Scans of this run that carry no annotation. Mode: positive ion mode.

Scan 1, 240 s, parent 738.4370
- 120.082 (10)
- 135.002 (10)
- 199.987 (9)
- 243.094 (8)
- 259.103 (11)
- 307.079 (8)
- 311.106 (10)
- 337.163 (9)
- 338.121 (13)
- 409.057 (9)
- 427.069 (10)
- 443.099 (13)
- 448.111 (9)
- 459.977 (8)
- 470.920 (10)
- 544.733 (11)
- 580.345 (12)
- 671.316 (10)
- 717.424 (11)
- 734.394 (12)
- 735.456 (9)
- 738.432 (100)

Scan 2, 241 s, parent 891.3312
- 137.068 (5)
- 161.002 (4)
- 227.120 (6)
- 279.109 (7)
- 297.121 (44)
- 298.126 (5)
- 300.140 (7)
- 527.991 (6)
- 538.685 (7)
- 574.477 (4)
- 583.258 (100)
- 584.259 (32)
- 585.256 (6)
- 622.036 (6)
- 625.260 (4)
- 715.302 (13)
- 715.373 (4)
- 716.293 (7)
- 738.464 (5)
- 759.277 (15)
- 760.282 (5)
- 891.331 (91)

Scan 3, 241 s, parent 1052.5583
- 140.914 (3)
- 154.056 (3)
- 185.030 (3)
- 237.118 (2)
- 337.114 (4)
- 423.238 (8)
- 424.239 (3)
- 435.172 (3)
- 466.272 (6)
- 486.994 (3)
- 512.992 (2)
- 580.344 (9)
- 595.580 (3)
- 738.369 (7)
- 738.441 (100)
- 738.989 (3)
- 739.442 (47)
- 740.446 (14)
- 851.009 (2)
- 921.956 (3)
- 1043.871 (3)
- 1048.539 (3)

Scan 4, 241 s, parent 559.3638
- 95.085 (5)
- 98.097 (6)
- 116.068 (6)
- 116.107 (10)
- 158.117 (100)
- 159.118 (9)
- 167.959 (4)
- 207.018 (5)
- 227.119 (5)
- 241.059 (6)
- 259.073 (5)
- 267.043 (4)
- 281.137 (4)
- 354.074 (4)
- 355.267 (4)
- 365.179 (4)
- 395.155 (4)
- 517.188 (5)
- 522.345 (9)
- 540.353 (17)
- 541.353 (5)
- 559.358 (6)

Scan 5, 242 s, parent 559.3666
- 99.093 (6)
- 116.075 (6)
- 116.106 (13)
- 123.079 (4)
- 158.117 (100)
- 159.119 (6)
- 199.040 (8)
- 255.205 (4)
- 277.188 (6)
- 317.081 (5)
- 337.101 (5)
- 337.209 (7)
- 388.165 (4)
- 401.044 (4)
- 478.000 (5)
- 483.477 (4)
- 489.165 (5)
- 500.313 (4)
- 522.332 (6)
- 522.357 (8)
- 523.348 (7)
- 540.341 (8)

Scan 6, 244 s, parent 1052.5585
- 177.126 (2)
- 269.214 (2)
- 337.098 (4)
- 453.421 (3)
- 494.277 (4)
- 542.253 (3)
- 542.404 (3)
- 563.314 (3)
- 580.346 (10)
- 581.348 (4)
- 593.320 (3)
- 640.203 (3)
- 673.998 (3)
- 695.898 (2)
- 702.211 (2)
- 727.628 (3)
- 738.331 (3)
- 738.438 (100)
- 739.441 (39)
- 740.448 (12)
- 743.247 (4)
- 775.017 (3)

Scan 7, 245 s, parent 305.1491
- 79.057 (7)
- 83.073 (8)
- 105.034 (7)
- 154.027 (8)
- 158.999 (18)
- 159.053 (9)
- 159.116 (12)
- 167.096 (8)
- 169.036 (9)
- 177.010 (16)
- 201.043 (8)
- 223.013 (8)
- 224.121 (9)
- 242.131 (8)
- 258.912 (8)
- 286.941 (9)
- 287.140 (22)
- 287.234 (9)
- 296.149 (9)
- 296.991 (8)
- 303.047 (16)
- 305.153 (100)

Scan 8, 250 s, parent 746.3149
- 134.092 (7)
- 144.076 (8)
- 147.068 (8)
- 209.108 (9)
- 232.121 (8)
- 272.105 (7)
- 276.151 (10)
- 297.124 (62)
- 298.120 (8)
- 337.112 (16)
- 339.125 (9)
- 381.230 (9)
- 433.923 (8)
- 501.292 (9)
- 523.237 (9)
- 583.257 (100)
- 584.260 (15)
- 585.263 (10)
- 642.296 (8)
- 732.242 (9)
- 743.178 (8)
- 746.313 (33)

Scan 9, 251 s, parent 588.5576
- 80.055 (21)
- 89.060 (100)
- 90.062 (12)
- 102.067 (25)
- 124.081 (54)
- 133.085 (96)
- 144.078 (12)
- 146.092 (41)
- 155.097 (22)
- 164.106 (18)
- 166.091 (19)
- 168.105 (30)
- 177.111 (78)
- 188.101 (14)
- 190.121 (20)
- 199.124 (20)
- 210.117 (12)
- 221.141 (39)
- 265.138 (11)
- 343.163 (54)
- 344.161 (14)
- 586.053 (12)

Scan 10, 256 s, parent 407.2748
- 133.103 (5)
- 145.101 (9)
- 147.113 (8)
- 209.130 (5)
- 213.162 (8)
- 214.156 (5)
- 215.139 (7)
- 243.138 (20)
- 257.188 (6)
- 271.173 (10)
- 307.239 (18)
- 335.238 (14)
- 337.107 (7)
- 343.264 (6)
- 353.246 (100)
- 354.251 (29)
- 371.258 (51)
- 372.269 (8)
- 389.267 (57)
- 390.273 (12)
- 405.016 (5)
- 407.273 (28)

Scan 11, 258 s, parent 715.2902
- 80.055 (5)
- 83.049 (21)
- 89.059 (31)
- 115.076 (17)
- 116.072 (5)
- 116.105 (10)
- 124.081 (7)
- 127.074 (9)
- 133.085 (33)
- 158.117 (97)
- 159.118 (7)
- 166.090 (10)
- 177.112 (20)
- 199.123 (7)
- 210.114 (5)
- 221.138 (7)
- 243.152 (4)
- 558.364 (100)
- 559.368 (32)
- 560.366 (6)
- 583.252 (12)
- 715.298 (8)

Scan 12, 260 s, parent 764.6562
- 87.047 (26)
- 89.060 (100)
- 102.067 (27)
- 124.075 (15)
- 133.085 (97)
- 146.092 (19)
- 166.088 (16)
- 168.109 (20)
- 177.110 (90)
- 210.112 (14)
- 221.138 (38)
- 243.147 (20)
- 263.815 (15)
- 274.176 (18)
- 301.116 (14)
- 322.196 (13)
- 388.968 (14)
- 515.279 (14)
- 525.292 (16)
- 617.445 (15)
- 757.664 (16)
- 761.309 (15)

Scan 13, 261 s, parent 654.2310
- 80.055 (3)
- 87.045 (4)
- 89.059 (11)
- 102.069 (4)
- 117.089 (2)
- 124.081 (4)
- 133.085 (19)
- 144.076 (3)
- 146.094 (4)
- 166.092 (3)
- 175.093 (3)
- 177.113 (14)
- 199.126 (4)
- 210.119 (3)
- 221.141 (5)
- 232.126 (2)
- 243.152 (3)
- 254.145 (2)
- 309.173 (2)
- 337.104 (100)
- 338.107 (27)
- 339.109 (8)

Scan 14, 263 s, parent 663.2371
- 80.054 (22)
- 87.042 (14)
- 89.061 (100)
- 102.069 (41)
- 124.080 (37)
- 133.085 (82)
- 144.075 (19)
- 146.095 (64)
- 166.091 (16)
- 168.106 (39)
- 175.096 (13)
- 177.112 (38)
- 188.100 (14)
- 190.127 (21)
- 199.123 (35)
- 212.130 (14)
- 219.121 (13)
- 221.142 (37)
- 232.129 (15)
- 239.145 (15)
- 403.247 (14)
- 622.028 (19)

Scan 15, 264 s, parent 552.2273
- 89.060 (32)
- 102.066 (14)
- 133.082 (14)
- 155.065 (14)
- 190.120 (13)
- 269.103 (12)
- 337.098 (15)
- 349.166 (12)
- 352.167 (12)
- 395.219 (22)
- 413.231 (52)
- 414.219 (12)
- 431.241 (13)
- 433.250 (15)
- 493.194 (31)
- 498.331 (20)
- 511.201 (54)
- 512.199 (16)
- 529.210 (100)
- 530.211 (35)
- 531.212 (12)
- 533.378 (12)

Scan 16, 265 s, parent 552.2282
- 87.933 (9)
- 89.059 (21)
- 111.073 (10)
- 124.081 (12)
- 133.086 (38)
- 177.112 (11)
- 191.093 (9)
- 339.264 (9)
- 395.230 (20)
- 396.225 (19)
- 413.232 (31)
- 431.243 (32)
- 432.269 (17)
- 493.167 (13)
- 493.190 (15)
- 495.220 (10)
- 501.966 (11)
- 510.846 (13)
- 511.201 (31)
- 512.207 (23)
- 529.215 (100)
- 530.204 (24)

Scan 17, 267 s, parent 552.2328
- 124.085 (8)
- 134.089 (11)
- 137.061 (8)
- 148.123 (10)
- 269.102 (9)
- 270.710 (8)
- 337.098 (17)
- 357.278 (26)
- 393.225 (9)
- 395.221 (15)
- 407.051 (18)
- 413.237 (19)
- 414.240 (15)
- 415.245 (9)
- 431.248 (14)
- 432.246 (10)
- 493.192 (32)
- 494.191 (11)
- 511.198 (17)
- 529.213 (100)
- 530.216 (37)
- 531.212 (19)

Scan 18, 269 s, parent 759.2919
- 140.111 (7)
- 227.112 (10)
- 242.999 (8)
- 252.124 (7)
- 256.972 (8)
- 258.157 (7)
- 269.117 (6)
- 269.191 (9)
- 297.122 (25)
- 298.136 (9)
- 347.958 (7)
- 399.118 (7)
- 445.252 (9)
- 465.255 (6)
- 500.113 (6)
- 510.202 (6)
- 583.256 (100)
- 584.267 (23)
- 585.258 (10)
- 622.026 (10)
- 625.269 (9)
- 759.284 (63)

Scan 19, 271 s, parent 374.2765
- 119.086 (4)
- 131.084 (3)
- 145.101 (6)
- 159.116 (6)
- 171.116 (4)
- 173.131 (3)
- 185.132 (4)
- 199.147 (6)
- 213.163 (6)
- 227.178 (4)
- 239.179 (11)
- 245.153 (8)
- 247.169 (3)
- 254.202 (7)
- 255.207 (3)
- 273.184 (4)
- 319.240 (3)
- 337.252 (5)
- 355.262 (100)
- 356.266 (28)
- 357.268 (4)
- 374.276 (9)

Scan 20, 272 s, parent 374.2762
- 119.085 (2)
- 133.101 (3)
- 145.100 (5)
- 159.117 (6)
- 171.115 (3)
- 185.132 (4)
- 199.147 (6)
- 213.163 (6)
- 227.143 (3)
- 227.178 (4)
- 239.179 (9)
- 245.152 (7)
- 247.167 (2)
- 254.202 (6)
- 255.208 (2)
- 273.185 (3)
- 319.241 (3)
- 337.252 (6)
- 355.262 (100)
- 356.265 (28)
- 357.268 (4)
- 374.275 (9)

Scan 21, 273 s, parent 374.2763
- 119.084 (3)
- 133.101 (3)
- 145.101 (5)
- 159.116 (6)
- 161.131 (3)
- 171.116 (3)
- 185.132 (3)
- 199.148 (6)
- 213.163 (7)
- 227.144 (3)
- 227.180 (4)
- 239.178 (8)
- 245.152 (6)
- 254.202 (6)
- 255.207 (3)
- 273.183 (3)
- 319.241 (2)
- 337.252 (6)
- 355.263 (100)
- 356.266 (27)
- 357.270 (4)
- 374.276 (11)

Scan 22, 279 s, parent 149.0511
- 88.955 (13)
- 95.047 (16)
- 105.010 (13)
- 105.034 (100)
- 107.088 (12)
- 110.081 (10)
- 116.039 (11)
- 121.064 (10)
- 122.015 (21)
- 127.889 (18)
- 130.087 (16)

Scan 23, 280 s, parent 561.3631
- 90.065 (9)
- 102.070 (8)
- 123.077 (9)
- 135.085 (9)
- 138.071 (8)
- 160.988 (8)
- 164.926 (9)
- 189.074 (9)
- 198.962 (10)
- 199.148 (8)
- 218.062 (9)
- 245.035 (9)
- 337.103 (22)
- 368.349 (13)
- 399.073 (8)
- 405.288 (10)
- 408.162 (9)
- 417.081 (10)
- 541.348 (10)
- 543.375 (8)
- 558.418 (13)
- 561.365 (100)

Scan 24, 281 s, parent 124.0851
- 94.069 (7)
- 124.086 (100)

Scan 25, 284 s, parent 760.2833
- 253.126 (12)
- 271.103 (9)
- 297.122 (95)
- 298.127 (10)
- 299.139 (21)
- 301.150 (16)
- 347.214 (10)
- 373.978 (13)
- 380.008 (9)
- 386.169 (9)
- 421.204 (11)
- 445.234 (11)
- 503.973 (20)
- 523.237 (15)
- 540.234 (9)
- 547.510 (9)
- 583.258 (100)
- 583.869 (10)
- 584.258 (84)
- 584.435 (9)
- 586.272 (10)
- 725.308 (9)

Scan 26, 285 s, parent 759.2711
- 86.097 (10)
- 237.052 (9)
- 241.138 (9)
- 246.305 (9)
- 256.955 (9)
- 297.119 (100)
- 298.128 (15)
- 299.132 (13)
- 337.110 (14)
- 357.276 (13)
- 373.028 (9)
- 404.907 (9)
- 445.229 (18)
- 448.191 (16)
- 506.185 (10)
- 517.444 (10)
- 555.790 (12)
- 583.187 (14)
- 583.251 (91)
- 584.264 (68)
- 585.261 (17)
- 622.026 (10)

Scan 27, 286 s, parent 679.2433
- 173.117 (3)
- 187.029 (2)
- 245.914 (3)
- 306.785 (4)
- 319.065 (3)
- 337.103 (90)
- 338.108 (13)
- 347.090 (3)
- 349.675 (3)
- 365.134 (100)
- 365.974 (3)
- 366.098 (3)
- 366.136 (30)
- 367.144 (11)
- 368.150 (3)
- 408.098 (3)
- 463.228 (3)
- 475.203 (3)
- 525.925 (3)
- 572.851 (3)
- 654.053 (3)
- 663.427 (4)

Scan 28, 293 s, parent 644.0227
- 97.989 (86)
- 126.022 (66)
- 149.019 (89)
- 149.058 (80)
- 166.908 (66)
- 217.139 (74)
- 232.110 (69)
- 256.051 (83)
- 259.085 (71)
- 297.109 (74)
- 326.142 (91)
- 330.970 (69)
- 446.162 (89)
- 448.308 (100)
- 478.002 (69)
- 524.231 (77)
- 545.537 (80)
- 560.355 (69)
- 564.571 (69)
- 599.426 (69)
- 624.025 (91)
- 641.510 (74)

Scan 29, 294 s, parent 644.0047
- 149.012 (10)
- 149.057 (8)
- 156.074 (10)
- 175.082 (12)
- 254.009 (8)
- 254.113 (10)
- 255.126 (8)
- 283.114 (9)
- 287.981 (12)
- 291.029 (13)
- 299.119 (10)
- 300.905 (9)
- 369.058 (12)
- 425.650 (10)
- 429.110 (9)
- 451.359 (9)
- 459.910 (10)
- 527.848 (8)
- 546.188 (9)
- 556.198 (8)
- 587.538 (17)
- 644.009 (100)

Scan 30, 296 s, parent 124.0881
- 83.057 (10)
- 102.990 (9)
- 121.967 (8)
- 124.085 (100)

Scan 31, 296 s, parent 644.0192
- 130.061 (80)
- 142.930 (55)
- 149.060 (100)
- 150.060 (51)
- 268.951 (78)
- 276.868 (51)
- 287.093 (51)
- 292.100 (78)
- 311.004 (59)
- 334.098 (59)
- 335.133 (80)
- 337.053 (55)
- 383.935 (84)
- 422.967 (51)
- 459.047 (59)
- 468.998 (57)
- 586.396 (61)
- 602.029 (67)
- 623.876 (55)
- 641.005 (61)
- 641.510 (86)
- 641.714 (65)

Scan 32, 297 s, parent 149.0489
- 105.034 (100)
- 106.036 (16)
- 132.001 (7)
- 134.033 (6)

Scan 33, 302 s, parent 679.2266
- 145.019 (2)
- 279.170 (2)
- 298.022 (2)
- 309.957 (2)
- 310.914 (2)
- 311.882 (2)
- 335.079 (3)
- 337.103 (41)
- 338.109 (5)
- 345.202 (3)
- 365.073 (2)
- 365.137 (100)
- 365.861 (3)
- 366.102 (5)
- 366.136 (19)
- 423.136 (2)
- 475.199 (2)
- 517.732 (2)
- 609.674 (2)
- 677.315 (2)

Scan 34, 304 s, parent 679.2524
- 175.953 (3)
- 195.185 (4)
- 203.031 (2)
- 243.100 (4)
- 333.251 (3)
- 337.105 (45)
- 338.104 (14)
- 339.110 (3)
- 365.136 (100)
- 366.140 (24)
- 367.148 (3)
- 375.056 (3)
- 446.140 (3)
- 534.240 (3)
- 557.297 (2)
- 572.672 (3)
- 610.930 (2)
- 614.065 (3)
- 615.231 (2)
- 632.115 (2)
- 676.357 (3)
- 677.273 (3)

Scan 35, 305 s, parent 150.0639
- 81.072 (10)
- 95.045 (13)
- 103.051 (10)
- 105.036 (100)
- 106.038 (20)
- 118.009 (17)
- 121.024 (8)
- 122.017 (13)
- 132.006 (10)
- 146.027 (19)
- 150.064 (98)

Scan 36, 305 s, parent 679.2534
- 123.114 (3)
- 149.059 (4)
- 169.153 (2)
- 179.005 (3)
- 197.014 (2)
- 261.215 (4)
- 262.228 (4)
- 276.986 (3)
- 315.184 (3)
- 335.248 (4)
- 337.103 (47)
- 338.106 (4)
- 353.266 (3)
- 364.236 (3)
- 365.135 (100)
- 366.139 (15)
- 369.202 (3)
- 497.317 (3)
- 513.799 (3)
- 538.504 (3)
- 583.154 (2)
- 621.369 (4)

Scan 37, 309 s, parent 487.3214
- 131.032 (14)
- 137.094 (9)
- 173.100 (8)
- 197.010 (12)
- 198.013 (14)
- 215.017 (16)
- 298.100 (7)
- 305.039 (9)
- 320.100 (8)
- 367.135 (9)
- 384.991 (8)
- 389.055 (9)
- 426.191 (10)
- 427.158 (12)
- 443.737 (8)
- 445.281 (10)
- 446.284 (8)
- 453.314 (9)
- 476.181 (9)
- 485.308 (9)
- 485.799 (13)
- 487.323 (100)

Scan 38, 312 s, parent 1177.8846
- 175.147 (5)
- 195.137 (5)
- 215.178 (2)
- 221.158 (4)
- 229.196 (4)
- 257.223 (2)
- 275.202 (5)
- 339.275 (3)
- 357.279 (100)
- 358.282 (20)
- 359.282 (4)
- 375.293 (8)
- 376.299 (6)
- 393.301 (2)
- 415.248 (2)
- 785.469 (3)
- 785.593 (30)
- 786.530 (2)
- 786.593 (10)
- 787.593 (6)

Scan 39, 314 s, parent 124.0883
- 111.004 (7)
- 124.087 (100)

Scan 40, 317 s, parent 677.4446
- 184.035 (2)
- 184.066 (3)
- 326.123 (2)
- 337.102 (31)
- 365.134 (100)
- 365.742 (3)
- 366.139 (15)
- 367.141 (4)
- 368.305 (2)
- 414.511 (2)
- 427.013 (2)
- 436.942 (2)
- 499.356 (2)
- 576.322 (2)
- 643.043 (2)
- 663.071 (2)
- 677.435 (13)

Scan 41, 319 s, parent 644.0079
- 142.976 (13)
- 162.072 (8)
- 262.934 (10)
- 265.095 (8)
- 282.089 (9)
- 334.104 (11)
- 337.109 (13)
- 365.129 (16)
- 393.831 (9)
- 398.847 (8)
- 439.140 (9)
- 444.093 (10)
- 454.097 (12)
- 460.124 (10)
- 487.057 (9)
- 523.023 (8)
- 537.311 (9)
- 553.065 (9)
- 560.587 (9)
- 640.994 (8)
- 641.362 (11)
- 644.002 (100)

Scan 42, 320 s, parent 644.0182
- 86.087 (43)
- 123.113 (45)
- 149.054 (73)
- 211.982 (47)
- 212.059 (43)
- 224.831 (50)
- 228.914 (63)
- 247.169 (48)
- 299.152 (60)
- 302.767 (72)
- 311.187 (47)
- 315.135 (50)
- 337.108 (100)
- 338.113 (57)
- 338.329 (62)
- 339.227 (47)
- 350.005 (48)
- 421.153 (43)
- 468.334 (50)
- 500.214 (53)
- 548.225 (45)
- 624.370 (45)

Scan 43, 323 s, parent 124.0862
- 83.062 (2)
- 124.086 (100)

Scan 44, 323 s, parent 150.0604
- 85.053 (12)
- 105.033 (100)
- 132.956 (9)
- 150.060 (42)

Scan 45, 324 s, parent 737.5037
- 103.053 (3)
- 120.080 (3)
- 150.016 (2)
- 217.037 (3)
- 229.152 (2)
- 292.049 (3)
- 338.974 (4)
- 344.886 (3)
- 365.129 (3)
- 406.970 (2)
- 529.013 (2)
- 545.226 (3)
- 550.018 (3)
- 581.047 (3)
- 597.986 (4)
- 622.037 (3)
- 675.672 (2)
- 676.010 (3)
- 677.628 (3)
- 725.033 (3)
- 735.600 (3)
- 737.506 (100)

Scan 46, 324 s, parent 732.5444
- 101.096 (33)
- 117.088 (51)
- 118.080 (34)
- 131.002 (30)
- 195.114 (30)
- 205.056 (38)
- 233.058 (27)
- 262.965 (28)
- 270.940 (28)
- 279.224 (26)
- 346.858 (26)
- 434.156 (26)
- 435.102 (34)
- 446.082 (29)
- 501.161 (28)
- 502.128 (29)
- 643.008 (29)
- 661.437 (28)
- 662.127 (29)
- 707.018 (32)
- 716.493 (28)
- 732.539 (100)

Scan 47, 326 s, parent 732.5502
- 95.970 (41)
- 117.092 (55)
- 123.075 (37)
- 134.994 (37)
- 147.108 (45)
- 179.012 (42)
- 288.923 (65)
- 290.158 (48)
- 301.861 (38)
- 337.110 (100)
- 453.184 (42)
- 457.739 (41)
- 469.018 (41)
- 479.008 (41)
- 572.056 (48)
- 585.959 (49)
- 588.095 (37)
- 624.014 (39)
- 697.508 (66)
- 715.540 (35)
- 729.278 (55)
- 732.542 (75)

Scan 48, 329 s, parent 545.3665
- 127.024 (7)
- 167.019 (10)
- 167.089 (7)
- 180.999 (6)
- 209.044 (10)
- 221.012 (8)
- 281.905 (7)
- 291.041 (7)
- 297.089 (7)
- 307.027 (10)
- 336.844 (6)
- 337.093 (20)
- 360.103 (11)
- 364.994 (8)
- 366.137 (8)
- 389.079 (8)
- 422.937 (7)
- 446.520 (7)
- 455.033 (10)
- 475.991 (7)
- 503.332 (15)
- 545.366 (100)

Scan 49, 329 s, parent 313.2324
- 105.035 (10)
- 121.099 (3)
- 149.059 (100)
- 150.061 (6)
- 290.030 (2)
- 313.232 (23)

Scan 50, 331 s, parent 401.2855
- 116.003 (7)
- 131.965 (9)
- 133.969 (18)
- 147.120 (9)
- 149.061 (10)
- 194.015 (7)
- 215.013 (8)
- 242.125 (7)
- 245.932 (7)
- 246.916 (7)
- 264.926 (7)
- 278.057 (6)
- 285.164 (7)
- 290.986 (7)
- 301.138 (7)
- 306.288 (13)
- 336.086 (7)
- 358.002 (7)
- 381.996 (9)
- 399.071 (8)
- 399.306 (26)
- 401.287 (100)

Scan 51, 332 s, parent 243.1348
- 105.033 (15)
- 135.094 (8)
- 155.978 (6)
- 158.023 (10)
- 175.052 (7)
- 183.934 (6)
- 210.155 (7)
- 220.024 (9)
- 225.978 (8)
- 243.138 (100)

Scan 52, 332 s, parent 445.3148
- 121.066 (11)
- 123.080 (7)
- 135.001 (7)
- 140.065 (9)
- 141.076 (13)
- 149.010 (9)
- 149.063 (9)
- 153.131 (7)
- 197.017 (15)
- 217.194 (9)
- 229.016 (7)
- 271.921 (9)
- 287.036 (7)
- 323.030 (11)
- 326.267 (7)
- 337.021 (9)
- 358.180 (11)
- 407.064 (12)
- 428.903 (8)
- 429.287 (8)
- 443.352 (10)
- 445.309 (100)

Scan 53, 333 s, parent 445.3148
- 115.074 (5)
- 140.063 (6)
- 149.028 (7)
- 149.062 (14)
- 175.074 (5)
- 214.117 (5)
- 279.979 (8)
- 285.070 (6)
- 287.035 (6)
- 291.046 (6)
- 313.158 (5)
- 331.014 (6)
- 344.974 (7)
- 365.992 (6)
- 401.759 (7)
- 407.062 (5)
- 413.227 (9)
- 417.024 (6)
- 419.781 (8)
- 437.198 (5)
- 443.339 (6)
- 445.315 (100)

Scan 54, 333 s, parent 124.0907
- 80.049 (100)
- 84.043 (33)
- 84.965 (83)
- 108.044 (63)
- 114.960 (39)

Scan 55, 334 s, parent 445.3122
- 125.021 (7)
- 132.097 (7)
- 137.057 (8)
- 177.126 (6)
- 215.027 (4)
- 284.177 (6)
- 295.015 (7)
- 308.147 (6)
- 337.107 (9)
- 339.002 (6)
- 340.310 (4)
- 359.879 (6)
- 377.302 (4)
- 388.651 (5)
- 390.176 (5)
- 392.127 (7)
- 425.997 (6)
- 432.104 (8)
- 432.490 (5)
- 443.211 (5)
- 443.352 (5)
- 445.314 (100)

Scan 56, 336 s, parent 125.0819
- 84.046 (15)
- 84.960 (74)
- 102.976 (22)
- 125.081 (100)

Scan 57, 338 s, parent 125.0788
- 84.959 (100)
- 102.972 (38)

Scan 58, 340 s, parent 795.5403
- 84.082 (3)
- 171.037 (2)
- 214.974 (3)
- 222.061 (2)
- 255.106 (2)
- 281.946 (2)
- 334.055 (3)
- 356.950 (2)
- 402.140 (2)
- 455.057 (2)
- 455.234 (3)
- 479.243 (2)
- 516.592 (3)
- 542.853 (2)
- 545.503 (2)
- 565.910 (2)
- 607.252 (3)
- 675.492 (2)
- 704.007 (2)
- 793.335 (3)
- 793.594 (3)
- 795.543 (100)

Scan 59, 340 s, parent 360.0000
- 99.993 (10)
- 105.033 (53)
- 145.021 (7)
- 149.057 (8)
- 163.074 (100)
- 238.096 (6)
- 259.163 (6)
- 268.951 (8)
- 282.034 (7)
- 297.706 (5)
- 328.002 (9)
- 335.969 (7)

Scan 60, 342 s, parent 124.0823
- 83.064 (100)
- 105.070 (52)
- 107.059 (31)

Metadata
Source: Homo sapiens
Instrument: impact
Preparation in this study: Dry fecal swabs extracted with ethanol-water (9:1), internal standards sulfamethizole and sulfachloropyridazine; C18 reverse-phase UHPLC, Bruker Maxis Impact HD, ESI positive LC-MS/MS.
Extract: ethanol-water (9:1)
Time: day 24
Method: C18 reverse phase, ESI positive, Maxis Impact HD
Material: feces
Clinical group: healthy
Title: Malawi Legume Study
